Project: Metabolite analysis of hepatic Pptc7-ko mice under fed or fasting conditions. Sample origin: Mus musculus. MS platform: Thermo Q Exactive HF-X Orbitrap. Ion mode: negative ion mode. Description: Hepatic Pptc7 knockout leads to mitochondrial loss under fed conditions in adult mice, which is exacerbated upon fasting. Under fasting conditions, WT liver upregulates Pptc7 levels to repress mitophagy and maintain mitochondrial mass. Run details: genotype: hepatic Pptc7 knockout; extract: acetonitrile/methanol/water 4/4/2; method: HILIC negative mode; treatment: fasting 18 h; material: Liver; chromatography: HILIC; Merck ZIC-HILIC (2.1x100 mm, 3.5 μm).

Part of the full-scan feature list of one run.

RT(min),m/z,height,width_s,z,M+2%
11.56,210.028,4.1e6,4,-,-
11.56,384.032,3.7e6,4,1,-
11.56,422.017,2.5e6,4,1,-
11.56,547.056,2.5e6,4,2,-
11.56,226.941,1.8e6,2,-,-
11.56,565.068,1.5e6,2,2,-
11.56,322.929,1.4e6,3,-,-
11.56,574.073,9.4e5,2,2,-
11.56,356.387,8.1e5,4,-,-
11.56,148.964,7.5e5,2,-,-
11.56,361.604,7.0e5,5,-,-
11.57,420.021,1.2e6,3,-,-
11.58,725.109,8.7e5,4,-,-
11.59,460.028,4.8e6,3,1,-
11.59,422.087,4.2e6,4,1,-
11.59,519.994,2.8e6,4,1,-
11.59,482.009,2.5e6,4,-,-
11.59,579.961,2.4e6,4,-,-
11.59,198.917,1.4e6,5,-,-
11.59,80.962,9.7e5,9,-,-
11.59,402.994,7.7e5,9,-,-
11.59,482.961,7.3e5,4,-,-
11.59,428.131,6.1e5,3,2,-
11.60,273.002,3.7e6,4,-,-
11.60,334.880,3.0e6,4,-,-
11.60,292.923,3.0e6,4,-,-
11.60,394.845,2.2e6,4,1,-
11.60,272.924,1.3e6,8,-,-
11.60,158.925,1.2e6,4,-,-
11.60,256.910,9.8e5,8,-,-
11.60,243.098,7.3e5,4,-,-
11.61,316.876,1.7e6,8,-,-
11.61,470.834,1.5e6,6,1,-
11.61,255.912,1.4e6,8,-,-
11.61,79.956,1.3e6,7,-,-
11.61,514.779,1.3e6,4,-,-
11.61,336.016,1.3e6,4,-,-
11.61,530.801,1.0e6,5,1,-
11.61,257.114,9.5e5,4,-,-
11.61,436.802,9.4e5,3,-,-
11.61,276.895,8.8e5,8,-,-
11.61,336.887,7.8e5,4,-,-
11.61,373.101,7.1e5,3,-,-
11.61,574.747,6.1e5,5,-,-
11.62,392.856,5.0e6,8,1,-
11.62,296.869,4.5e6,8,-,-
11.62,315.879,2.5e6,8,1,-
11.62,512.790,2.3e6,6,1,-
11.62,452.823,1.9e6,8,1,-
11.62,174.796,1.6e6,8,-,-
11.62,454.812,1.1e6,4,-,-
11.62,410.866,1.1e6,6,-,-
11.62,175.094,8.9e5,9,-,-
11.62,679.194,8.6e5,5,1,-
11.62,494.780,8.3e5,8,1,37
11.62,590.767,7.1e5,4,-,-
11.62,358.758,6.2e5,8,-,-
11.63,332.889,1.9e6,8,-,-
11.63,359.756,1.0e6,6,-,-
11.63,256.918,8.1e5,10,-,-
11.63,357.757,6.8e5,6,-,-
11.63,360.757,6.8e5,6,-,-
11.63,194.900,6.1e5,5,-,-
11.64,174.988,1.1e6,11,-,-
11.64,303.131,8.3e5,4,-,-
11.65,176.950,2.8e6,11,-,-
11.65,361.757,1.1e6,6,-,-
11.65,275.872,9.0e5,9,-,-
11.65,404.131,6.1e5,4,-,-
11.66,165.040,2.1e6,11,-,-
11.66,352.849,2.0e6,7,1,-
11.66,299.101,1.5e6,3,-,-
11.66,398.119,1.4e6,4,-,-
11.66,236.917,1.2e6,11,-,-
11.66,436.075,1.0e6,5,-,-
11.66,452.049,9.9e5,5,-,-
11.66,197.894,9.9e5,9,-,-
11.66,229.082,8.7e5,9,-,-
11.66,579.027,8.7e5,8,-,-
11.66,573.219,8.6e5,3,-,-
11.66,114.935,8.3e5,5,-,-
11.66,168.042,8.2e5,4,-,-
11.66,363.757,7.9e5,5,-,-
11.66,588.004,6.3e5,3,-,-
11.66,611.175,6.2e5,3,-,-
11.67,274.872,5.8e6,9,-,-
11.67,510.027,3.0e6,4,1,-
11.67,319.091,3.0e6,4,1,-
11.67,166.017,2.4e6,10,-,-
11.67,129.018,1.1e6,8,-,-
11.67,152.995,9.3e5,5,-,-
11.67,430.060,7.1e5,5,-,-
11.67,345.057,7.1e5,3,-,-
11.67,292.072,6.6e5,5,-,-
11.67,252.664,6.1e5,5,3,-
11.68,156.935,2.5e6,11,-,-
11.68,152.001,1.6e6,9,-,-
11.68,87.008,1.5e6,14,-,-
11.68,209.030,1.4e6,11,-,-
11.68,261.109,8.4e5,4,-,-
11.69,313.890,5.1e6,8,-,-
11.69,236.910,4.0e6,9,-,-
11.69,781.253,2.6e6,3,1,-
11.69,390.123,2.2e6,4,2,-
11.69,147.029,1.8e6,7,-,-
11.69,248.983,1.4e6,6,-,-
11.69,135.029,1.3e6,11,-,-
11.69,184.985,1.3e6,11,-,-
11.69,91.029,1.3e6,4,-,-
11.69,295.879,1.1e6,9,-,-
11.69,652.103,1.1e6,5,1,-
11.69,338.886,9.3e5,6,-,-
11.69,372.013,8.8e5,4,-,-
11.69,326.961,7.8e5,4,-,-
11.69,236.988,6.6e5,5,-,-
11.69,356.898,6.3e5,6,-,-
11.70,372.857,5.7e6,9,1,-
11.70,84.950,5.5e6,6,-,-
11.70,426.889,4.4e6,5,1,16
11.70,195.050,4.1e6,7,1,-
11.70,88.987,4.0e6,6,-,-
11.70,259.022,3.7e6,6,1,-
11.70,486.671,2.7e6,4,2,-
11.70,111.008,1.9e6,11,-,-
11.70,196.902,1.1e6,6,-,-
11.70,337.000,7.3e5,4,-,-
11.71,195.905,3.2e6,5,1,-
11.71,270.935,3.0e6,8,-,-
11.71,486.856,2.8e6,5,1,16
11.71,314.888,2.6e6,3,-,-
11.71,116.928,2.5e6,6,-,-
11.71,115.003,2.5e6,4,-,-
11.71,504.867,2.1e6,5,1,15
11.71,468.845,1.9e6,4,1,-
11.71,336.898,1.8e6,5,1,12
11.71,203.067,1.7e6,4,-,-
11.71,192.911,1.3e6,5,-,-
11.71,450.835,1.2e6,10,1,-
11.71,432.824,1.2e6,9,-,-
11.71,829.276,1.0e6,2,-,-
11.71,564.833,9.9e5,3,-,-
11.71,154.876,8.5e5,12,-,-
11.71,114.935,8.4e5,8,-,-
11.71,273.883,7.5e5,4,-,-
11.72,269.518,3.4e6,3,2,-
11.72,272.883,3.0e6,5,-,-
11.72,462.067,2.4e6,5,1,-
11.72,308.507,2.3e6,3,2,-
11.72,311.901,1.9e6,6,-,-
11.72,414.134,1.1e6,2,2,-
11.72,260.513,1.1e6,3,-,-
11.72,130.956,7.4e5,5,-,-
11.72,350.860,7.3e5,3,-,-
11.72,334.873,6.7e5,5,-,-
11.72,347.496,6.1e5,2,-,-
11.72,274.880,6.1e5,5,-,-
11.73,208.934,4.8e6,4,-,-
11.73,210.931,2.0e6,4,-,-
11.73,293.891,1.9e6,6,-,-
11.73,430.835,1.6e6,5,1,-
11.73,286.912,1.6e6,4,-,-
11.73,236.953,1.4e6,3,1,-
11.73,442.017,1.2e6,5,-,-
11.73,237.950,9.6e5,3,-,-
11.73,508.812,9.5e5,4,1,37
11.73,293.945,7.3e5,8,-,-
11.73,412.824,6.8e5,5,-,-
11.73,288.909,6.1e5,4,-,-
11.74,391.908,2.7e6,3,1,15
11.74,314.930,1.6e6,4,-,-
11.74,315.927,9.3e5,4,-,-
11.74,484.048,6.3e5,4,-,-
11.75,232.902,1.2e6,7,-,-
11.76,292.946,4.6e6,9,-,-
11.76,234.921,3.3e6,6,-,-
11.76,200.056,2.1e6,4,1,-
11.76,117.018,2.0e6,6,-,-
11.76,500.022,1.4e6,3,1,-
11.76,174.961,9.8e5,6,-,-
11.76,294.888,8.9e5,6,-,-
11.76,554.123,8.1e5,4,1,-
11.76,350.846,6.1e5,5,-,-
11.77,174.953,5.0e6,7,-,-
11.77,312.899,9.2e5,4,-,-
11.77,310.956,6.5e5,7,-,-
11.77,372.866,6.1e5,4,-,-
11.80,428.026,4.0e6,5,1,-
11.80,487.100,2.5e6,5,1,-
11.80,547.121,1.8e6,5,1,12
11.80,585.077,1.7e6,4,1,15
11.81,333.028,4.0e6,5,2,-
11.81,742.068,3.2e6,4,1,6
11.81,334.026,2.2e6,4,2,-
11.81,620.020,1.6e6,4,1,-
11.81,667.064,1.6e6,5,1,55
11.81,103.039,1.4e6,30,-,-
11.81,780.024,1.3e6,4,1,13
11.81,633.127,1.2e6,4,1,-
11.81,705.020,1.2e6,4,1,64
11.82,306.066,3.2e6,4,2,-
11.82,272.089,8.1e5,4,-,-
11.82,84.950,7.9e5,4,-,-
11.82,304.061,7.2e5,3,-,-
11.83,335.037,4.0e6,3,2,-
11.83,325.045,3.4e6,3,2,-
11.83,316.059,3.2e6,3,2,-
11.83,342.016,9.6e5,3,-,-
11.83,295.089,7.2e5,3,-,-
11.83,671.084,6.1e5,4,1,-
11.83,687.056,4.5e6,4,1,28
11.83,162.939,3.6e6,7,-,-
11.83,344.022,2.8e6,3,2,-
11.83,709.040,7.7e5,4,1,30
11.84,725.012,3.9e6,3,1,34
11.84,156.953,1.9e6,6,-,-
11.84,88.039,9.2e5,25,-,-
11.84,822.989,8.0e5,3,1,45
11.84,114.935,7.0e5,3,-,-
11.85,156.865,8.6e5,3,-,-
11.86,79.956,1.2e6,5,-,-
11.87,124.051,1.6e6,3,-,-
11.89,347.043,8.4e5,4,-,-
11.89,187.001,7.5e5,9,-,-
11.89,332.877,6.3e5,10,-,-
11.90,159.964,6.0e6,10,-,-
11.90,157.026,3.4e6,10,-,-
11.90,292.924,1.4e6,13,-,-
11.90,156.887,1.2e6,2,-,-
11.90,309.087,9.9e5,4,-,-
11.90,111.946,8.4e5,7,-,-
11.90,144.973,6.6e5,11,-,-
11.91,428.856,2.1e6,9,1,24
11.91,526.833,1.1e6,8,-,-
11.91,330.956,7.5e5,18,-,-
11.91,624.809,7.4e5,6,-,-
11.92,330.879,2.6e6,10,-,-
11.92,368.911,1.7e6,15,1,22
11.92,338.929,9.6e5,7,-,-
11.92,602.821,8.6e5,9,1,55
11.92,428.878,7.7e5,15,-,-
11.92,436.906,6.5e5,6,-,-
11.93,646.876,4.8e6,6,1,50
11.93,532.925,3.4e6,7,1,33
11.93,406.868,1.8e6,10,1,19
11.93,310.934,1.5e6,7,-,-
11.93,338.968,1.4e6,14,-,-
11.93,156.508,1.2e6,5,-,-
11.93,157.474,1.2e6,5,-,-
11.93,564.866,1.1e6,9,1,45
11.93,506.888,1.1e6,7,-,-
11.93,390.900,1.1e6,10,-,-
11.93,453.896,8.8e5,6,1,-
11.93,353.209,8.0e5,7,-,-
11.93,686.811,7.8e5,6,-,-
11.93,662.843,6.8e5,6,-,-
11.93,552.896,6.5e5,5,-,-
11.93,157.576,6.1e5,8,-,-
11.94,139.975,3.0e6,8,-,-
11.94,466.889,1.9e6,12,-,-
11.94,408.911,1.6e6,9,1,37
11.94,744.853,1.3e6,6,1,66
11.94,454.918,1.1e6,6,1,-
11.94,356.940,9.9e5,6,-,-
11.94,504.844,9.5e5,10,1,30
11.94,91.029,9.1e5,4,-,-
11.94,355.919,7.3e5,8,-,-
11.94,468.887,6.5e5,11,-,-
11.94,588.834,6.3e5,7,-,-
11.95,308.891,8.2e5,13,-,-
11.96,630.902,1.4e6,7,-,-
11.96,132.945,8.3e5,14,-,-
11.97,157.120,2.8e6,8,-,-
11.97,436.945,1.8e6,10,1,10
11.97,435.951,1.1e6,9,-,-
12.02,157.028,1.3e6,5,-,-
12.03,91.029,9.0e5,4,-,-
12.04,162.939,2.7e6,8,-,-
12.04,390.893,7.2e5,6,-,-
12.04,392.937,6.7e5,5,-,-
12.05,314.905,7.6e5,6,-,-
12.05,114.935,7.2e5,6,-,-
12.07,516.951,1.1e6,10,-,-
12.08,418.974,4.5e6,7,1,14
12.08,500.977,1.7e6,8,1,-
12.09,278.986,8.0e5,8,-,-
12.09,376.963,6.4e5,6,-,-
12.10,141.123,4.8e6,7,-,-
12.10,116.971,1.1e6,13,-,-
12.10,111.946,6.5e5,5,-,-
12.11,140.985,3.7e6,6,1,-
12.11,122.021,8.9e5,13,-,-
12.12,143.990,5.7e6,12,-,-
12.12,298.931,8.9e5,8,-,-
12.13,469.029,4.2e6,4,1,-
12.13,485.003,3.2e6,6,1,-
12.13,567.006,1.6e6,5,1,-
12.13,282.957,1.4e6,7,-,-
12.13,551.032,1.3e6,4,1,-
12.13,276.942,1.1e6,10,-,-
12.13,582.980,9.6e5,6,-,-
12.13,374.919,8.8e5,11,-,-
12.13,442.992,6.7e5,5,-,-
12.13,380.935,6.5e5,7,-,-
12.13,456.922,6.4e5,7,-,-
12.14,99.005,2.0e6,13,-,-
12.14,140.605,8.3e5,9,-,-
12.15,141.427,8.4e5,8,-,-
12.15,360.989,7.7e5,7,-,-
12.15,194.939,7.4e5,15,-,-
12.16,254.961,4.2e6,554,-,-
12.16,178.972,4.0e6,14,-,-
12.16,181.009,1.6e6,8,-,-
12.16,358.945,1.1e6,7,-,-
12.16,345.015,1.0e6,6,-,-
12.16,263.012,1.0e6,7,-,-
12.16,260.975,9.9e5,9,-,-
12.16,440.949,6.9e5,6,-,-
12.16,140.608,6.8e5,3,-,-
12.17,154.876,9.7e5,7,-,-
12.18,91.029,1.0e6,4,-,-
12.22,79.956,1.6e6,7,-,-
12.22,141.127,1.2e6,11,-,-
12.22,111.946,7.6e5,6,-,-
12.22,114.935,7.1e5,8,-,-
12.23,141.047,1.3e6,10,-,-
12.26,140.986,1.6e6,5,-,-
12.28,114.935,6.7e5,9,-,-
12.28,120.037,1.2e6,32,-,-
12.33,387.117,2.2e6,5,1,-
12.33,330.901,1.1e6,50,-,-
12.34,140.984,8.4e5,3,-,-
12.34,101.023,7.5e5,191,-,-
12.37,202.938,2.6e6,12,-,-
12.39,204.936,1.1e6,12,-,-
12.41,79.956,1.9e6,5,-,-
12.42,154.876,1.3e6,14,-,-
12.42,172.810,1.2e6,12,-,-
12.42,155.124,9.5e5,14,-,-
12.42,173.102,9.1e5,11,-,-
12.43,221.060,9.7e5,7,-,-
12.43,84.950,8.0e5,16,-,-
12.43,76.969,8.0e5,13,-,-
12.43,274.141,7.0e5,5,-,-
12.46,103.039,1.3e6,16,-,-
12.47,91.029,1.2e6,18,-,-
12.48,253.086,1.8e6,5,1,-
12.50,120.037,1.2e6,16,-,-
12.51,79.956,2.4e6,3,-,-
12.52,174.946,3.1e6,112,-,-
12.54,148.969,7.6e5,56,-,-
12.56,140.908,1.4e6,10,-,-
12.56,154.876,1.2e6,10,-,-
12.56,172.810,1.2e6,10,-,-
12.56,155.124,7.5e5,8,-,-
12.56,173.102,7.4e5,8,-,-
12.56,114.935,6.5e5,7,-,-
12.57,218.139,9.1e5,7,-,-
12.57,123.901,7.2e5,57,-,-
12.58,133.013,1.5e6,20,-,-
12.58,211.001,6.2e5,5,-,-
12.61,133.013,1.5e6,2,-,-
12.61,334.042,7.1e5,3,-,-
12.63,79.956,2.6e6,3,-,-
12.63,111.946,1.2e6,2,-,-
12.66,140.985,1.3e6,5,-,-
12.70,96.975,1.6e6,110,-,-
12.70,134.046,6.9e5,60,-,-
12.74,76.969,1.1e6,17,-,-
12.76,120.037,1.2e6,23,-,-
12.83,111.946,1.1e6,3,-,-
12.85,295.966,4.8e6,4,-,-
12.85,222.014,4.3e6,4,-,-
12.85,133.013,2.1e6,40,-,-
12.85,355.933,1.0e6,4,-,-
12.85,391.954,8.9e5,4,1,-
12.85,313.977,8.6e5,4,-,-
12.85,237.988,6.3e5,4,-,-
12.86,373.943,1.2e6,4,-,-
12.91,140.985,1.1e6,3,-,-
12.92,76.969,9.6e5,9,-,-
12.95,76.969,9.9e5,8,-,-
12.97,79.956,3.4e6,2,-,-
12.97,111.946,1.4e6,3,-,-
13.03,154.027,7.1e5,4,-,-
13.04,103.039,1.4e6,49,-,-
13.05,136.990,2.0e6,42,-,-
13.07,136.990,2.0e6,2,-,-
13.12,136.990,2.0e6,3,-,-
13.12,154.875,1.3e6,2,-,-
13.12,172.809,1.3e6,2,-,-
13.12,173.103,8.8e5,5,-,-
13.12,140.907,8.1e5,2,-,-
13.15,252.924,1.5e6,122,-,-
13.15,91.029,1.2e6,29,-,-
13.15,172.915,7.1e5,37,-,-
13.18,84.950,1.4e6,53,-,-
13.19,423.030,8.0e5,7,-,-
13.25,79.956,3.3e6,5,-,-
13.25,124.006,2.2e6,4,-,-
13.25,111.946,1.7e6,2,-,-
